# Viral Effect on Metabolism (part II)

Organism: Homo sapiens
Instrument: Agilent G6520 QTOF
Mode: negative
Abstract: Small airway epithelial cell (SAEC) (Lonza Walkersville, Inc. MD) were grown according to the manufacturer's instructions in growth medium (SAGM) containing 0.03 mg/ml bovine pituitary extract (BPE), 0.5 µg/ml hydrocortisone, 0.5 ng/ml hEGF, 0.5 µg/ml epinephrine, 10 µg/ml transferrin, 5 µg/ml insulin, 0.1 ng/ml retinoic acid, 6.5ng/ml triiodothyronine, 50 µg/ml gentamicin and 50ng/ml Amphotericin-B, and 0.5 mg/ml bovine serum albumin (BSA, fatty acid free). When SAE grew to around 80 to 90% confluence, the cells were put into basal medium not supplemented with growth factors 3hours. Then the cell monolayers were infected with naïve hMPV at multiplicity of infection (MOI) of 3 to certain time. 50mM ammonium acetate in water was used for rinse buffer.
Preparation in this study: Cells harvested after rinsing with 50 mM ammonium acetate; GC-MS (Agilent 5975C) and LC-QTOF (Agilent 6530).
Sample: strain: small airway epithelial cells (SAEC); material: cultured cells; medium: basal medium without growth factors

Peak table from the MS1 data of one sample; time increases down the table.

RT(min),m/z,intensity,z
18.99,565.325,1.1e3,-
19.01,487.275,1.4e3,-
19.01,347.209,1.3e3,-
19.01,490.305,1.1e3,-
19.02,583.344,1.4e3,-
19.04,234.920,1.3e3,-
19.04,215.036,1.3e3,-
19.04,451.308,1.2e3,-
19.04,419.270,1.2e3,-
19.04,198.956,1.1e3,-
19.06,415.282,1.1e3,-
19.07,196.994,1.9e3,-
19.09,312.985,1.3e3,-
19.11,176.981,1.5e3,-
19.12,461.288,2.3e3,-
19.17,365.230,2.1e3,-
19.17,477.333,1.3e3,-
19.17,780.028,1.1e3,-
19.19,156.949,2.4e3,-
19.19,123.034,1.3e3,-
19.19,241.218,1.2e3,-
19.19,417.272,1.1e3,-
19.22,463.293,2.1e3,-
19.25,285.096,3.5e3,-
19.25,240.051,3.5e3,-
19.25,249.023,2.4e3,-
19.25,216.051,1.6e3,-
19.25,172.061,1.2e3,-
19.27,368.998,2.8e3,-
19.27,364.024,1.5e3,-
19.29,358.017,3.0e3,-
19.29,379.999,1.3e3,-
19.30,461.286,1.8e3,-
19.32,445.290,1.0e3,-
19.32,220.889,1.0e3,-
19.35,608.381,1.3e3,-
19.35,419.275,1.2e3,-
19.37,360.969,2.9e3,-
19.37,376.945,1.4e3,-
19.37,365.236,1.3e3,-
19.37,477.329,1.3e3,-
19.39,450.314,2.2e3,-
19.39,347.213,1.1e3,-
19.40,583.348,1.5e3,-
19.40,499.279,1.3e3,-
19.42,134.972,1.4e3,-
19.42,983.997,1.2e3,-
19.44,318.261,2.5e3,-
19.44,276.222,2.4e3,-
19.44,460.309,1.1e3,-
19.44,330.993,1.1e3,-
19.45,263.040,1.3e3,-
19.49,186.980,1.7e3,-
19.49,297.202,1.6e3,-
19.50,609.350,1.3e3,1
19.54,271.027,1.5e3,-
19.54,479.972,1.1e3,-
19.55,463.996,3.0e3,1
19.55,188.939,1.8e3,-
19.55,489.282,1.6e3,-
19.57,808.116,3.1e3,1
19.57,403.555,2.4e3,-
19.57,123.034,1.1e3,-
19.57,809.116,1.1e3,1
19.59,312.983,1.2e3,-
19.59,192.070,1.2e3,-
19.60,134.971,1.2e3,-
19.60,198.956,1.1e3,-
19.64,173.078,1.1e3,-
19.67,291.214,1.3e3,-
19.67,237.091,1.2e3,-
19.72,186.983,1.4e3,-
19.72,114.926,1.3e3,-
19.72,214.914,1.1e3,-
19.74,325.020,1.5e3,-
19.77,205.053,1.2e3,-
19.79,583.338,1.4e3,-
19.80,263.040,1.1e3,-
19.84,489.275,1.9e3,-
19.87,609.353,1.5e3,-
19.89,417.270,1.1e3,-
19.90,499.274,1.2e3,-
19.90,232.178,1.1e3,-
19.92,271.082,1.3e3,-
19.94,448.269,1.4e3,-
19.95,481.976,1.9e3,-
19.95,463.289,1.6e3,-
19.95,220.887,1.1e3,-
20.00,263.036,1.1e3,-
20.02,198.956,1.2e3,-
20.02,418.248,1.1e3,-
20.04,337.896,1.1e3,-
20.05,475.300,1.2e3,-
20.07,271.027,1.8e3,-
20.07,489.287,1.5e3,-
20.07,375.180,1.2e3,-
20.09,325.022,1.5e3,-
20.09,301.235,1.2e3,-
20.10,338.987,2.2e3,-
20.10,278.154,1.1e3,-
